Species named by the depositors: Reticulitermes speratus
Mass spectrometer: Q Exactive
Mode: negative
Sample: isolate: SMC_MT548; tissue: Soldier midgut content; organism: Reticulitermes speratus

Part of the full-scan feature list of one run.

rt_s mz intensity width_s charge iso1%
1865 377.844 2.0e4 19 - -
1867 671.491 1.7e4 7 - -
1867 521.809 1.3e4 28 - -
1869 338.866 1.4e4 50 - -
1873 557.832 2.1e4 22 - -
1873 498.178 1.4e4 23 - -
1873 507.799 1.4e4 30 - -
1875 1011.480 3.1e4 8 - -
1875 480.851 1.6e4 31 - -
1875 614.827 1.5e4 103 - -
1875 324.881 1.4e4 36 - -
1877 450.866 1.4e4 88 - -
1877 758.540 1.3e4 9 - -
1879 374.845 1.3e4 27 - -
1881 386.860 1.2e4 35 - -
1882 764.507 2.2e4 16 - -
1884 629.502 2.1e4 43 - -
1886 675.506 2.0e4 13 - -
1888 788.544 1.6e4 21 - -
1888 422.849 1.3e4 7 - -
1889 852.562 2.5e4 12 - -
1895 686.476 3.1e4 16 1 45
1895 348.859 3.0e4 7 - -
1895 520.776 1.8e4 141 - -
1895 727.500 1.8e4 10 - -
1895 432.819 1.5e4 51 - -
1895 252.916 1.4e4 31 - -
1895 295.043 1.3e4 27 - -
1897 384.883 1.4e4 40 - -
1897 278.987 1.3e4 54 - -
1898 748.568 1.5e4 12 - -
1900 369.870 1.3e4 31 - -
1902 784.512 3.3e4 28 1 57
1902 709.490 2.0e4 22 - -
1902 662.476 1.8e4 20 - -
1902 421.841 1.2e4 51 - -
1903 430.885 1.5e4 53 - -
1903 290.934 1.2e4 91 - -
1905 725.463 1.6e4 15 - -
1905 883.536 1.4e4 13 - -
1905 414.860 1.2e4 103 - -
1907 361.970 1.8e4 20 - -
1907 910.521 1.6e4 13 - -
1907 443.830 1.5e4 55 - -
1909 894.546 2.9e4 13 - -
1909 771.518 1.7e4 12 - -
1909 555.796 1.5e4 62 - -
1909 409.035 1.3e4 64 - -
1911 632.392 2.8e4 17 - -
1911 858.510 1.9e4 15 - -
1911 550.797 1.7e4 88 - -
1911 368.005 1.4e4 117 - -
1911 568.830 1.3e4 31 - -
1913 712.492 3.4e4 15 - -
1913 500.843 2.7e4 130 - -
1913 648.387 2.7e4 15 - -
1913 428.838 1.7e4 177 - -
1913 362.941 1.5e4 28 - -
1913 874.484 1.4e4 15 - -
1915 469.137 3.3e4 49 - -
1915 260.916 2.2e4 54 - -
1915 690.434 1.4e4 9 - -
1917 871.534 3.2e4 12 - -
1917 353.855 1.5e4 158 - -
1917 467.840 1.3e4 32 - -
1919 521.809 1.4e4 69 - -
1919 375.843 1.3e4 80 - -
1919 376.922 1.3e4 109 - -
1920 606.376 1.9e4 10 - -
1920 357.853 1.3e4 75 - -
1922 516.817 2.0e4 31 - -
1922 344.978 1.8e4 90 - -
1922 764.509 1.7e4 14 - -
1922 279.856 1.5e4 125 - -
1922 435.893 1.4e4 45 - -
1922 376.891 1.4e4 24 - -
1922 316.875 1.4e4 58 - -
1922 495.843 1.4e4 60 - -
1925 343.045 1.3e4 134 - -
1926 750.528 2.5e4 11 - -
1926 760.560 1.6e4 24 - -
1926 447.922 1.3e4 42 - -
1929 815.552 3.2e4 16 - -
1929 299.960 2.5e4 298 - -
1929 831.527 1.6e4 18 - -
1929 454.891 1.5e4 38 - -
1933 425.841 1.6e4 146 - -
1935 400.908 2.5e4 46 - -
1935 459.838 2.3e4 70 - -
1935 816.556 2.1e4 10 - -
1935 953.537 1.6e4 10 - -
1937 662.475 2.5e4 12 - -
1937 308.960 1.6e4 130 - -
1937 295.043 1.5e4 44 - -
1937 443.831 1.3e4 31 - -
1939 309.856 3.3e4 20 - -
1939 424.817 2.6e4 63 - -
1939 482.810 2.2e4 57 - -
1939 266.968 1.6e4 127 - -
1939 689.522 1.3e4 12 - -
1939 231.005 1.2e4 149 - -
1939 418.845 1.2e4 52 - -
1943 806.493 3.2e4 13 1 55
1943 557.833 2.4e4 15 - -
1943 822.468 2.2e4 13 - -
1943 451.867 2.0e4 27 - -
1943 498.786 1.4e4 8 - -
1945 844.530 3.0e4 11 - -
1945 633.396 2.8e4 17 - -
1945 759.565 2.2e4 17 - -
1945 874.484 2.1e4 9 - -
1945 814.559 1.9e4 22 - -
1945 860.504 1.8e4 28 - -
1945 508.910 1.3e4 45 - -
1947 492.806 1.4e4 41 - -
1950 554.477 2.4e4 11 - -
1950 858.509 2.3e4 15 - -
1952 726.506 3.1e4 12 1 57
1952 494.826 2.4e4 201 - -
1956 659.512 3.2e4 14 1 49
1956 756.479 2.3e4 8 - -
1956 448.830 1.3e4 59 - -
1958 772.452 1.5e4 8 - -
1960 672.458 2.0e4 10 - -
1960 302.943 1.5e4 45 - -
1962 662.476 2.4e4 10 - -
1962 885.547 1.5e4 10 - -
1962 378.980 1.3e4 27 - -
1964 296.882 2.5e4 119 - -
1964 374.845 1.2e4 36 - -
1966 391.851 2.4e4 69 - -
1966 489.827 1.5e4 24 - -
1966 453.881 1.4e4 10 - -
1966 411.881 1.2e4 41 - -
1968 409.955 2.1e4 132 - -
1968 508.778 1.3e4 35 - -
1970 588.474 2.0e4 14 - -
1970 427.233 1.8e4 21 - -
1970 601.793 1.5e4 179 - -
1972 317.965 2.9e4 170 - -
1972 343.124 1.9e4 51 - -
1972 608.810 1.8e4 93 - -
1972 268.007 1.7e4 105 - -
1972 474.835 1.6e4 113 - -
1972 270.879 1.4e4 115 - -
1972 496.156 1.3e4 19 - -
1972 385.894 1.2e4 36 - -
1975 297.152 2.1e4 33 - -
1975 491.340 2.0e4 8 - -
1975 764.544 1.8e4 17 - -
1975 557.832 1.3e4 18 - -
1975 443.830 1.3e4 37 - -
1975 306.918 1.2e4 64 - -
1976 416.882 3.4e4 220 - -
1976 417.320 3.4e4 15 - -
1976 516.240 3.3e4 14 - -
1976 522.258 2.6e4 23 - -
1976 744.561 2.5e4 14 1 49
1976 652.311 2.4e4 27 - -
1976 505.294 2.4e4 16 - -
1976 490.241 2.0e4 8 - -
1976 480.851 1.6e4 98 - -
1976 343.044 1.6e4 39 - -
1976 596.488 1.5e4 10 - -
1976 467.839 1.5e4 29 - -
1976 771.592 1.4e4 14 - -
1976 475.985 1.2e4 66 - -
1978 456.236 3.2e4 20 - -
1978 484.869 3.0e4 27 - -
1978 840.439 2.4e4 10 - -
1978 487.302 1.8e4 18 - -
1978 506.211 1.6e4 31 - -
1978 642.284 1.4e4 14 - -
1978 307.889 1.4e4 60 - -
1978 463.283 1.2e4 21 - -
1981 399.853 1.7e4 105 - -
1981 315.050 1.3e4 84 - -
1981 290.933 1.3e4 54 - -
1983 749.580 2.7e4 19 - -
1983 341.879 2.1e4 101 - -
1985 747.517 3.4e4 17 - -
1985 760.512 3.2e4 37 1 69
1985 462.290 2.3e4 21 - -
1985 295.043 1.4e4 23 - -
1985 346.924 1.4e4 29 - -
1985 292.987 1.3e4 119 - -
1985 521.810 1.2e4 18 - -
1987 792.529 1.8e4 20 - -
1989 412.864 2.5e4 176 - -
1989 954.505 1.8e4 21 - -
1989 238.931 1.4e4 50 - -
1989 369.859 1.3e4 150 - -
1989 543.798 1.2e4 13 - -
1991 849.548 3.4e4 19 1 62
1991 309.856 3.0e4 8 - -
1991 858.545 2.2e4 14 - -
1991 434.892 1.8e4 108 - -
1991 231.871 1.2e4 60 - -
1993 556.493 2.4e4 13 - -
1993 409.035 1.3e4 33 - -
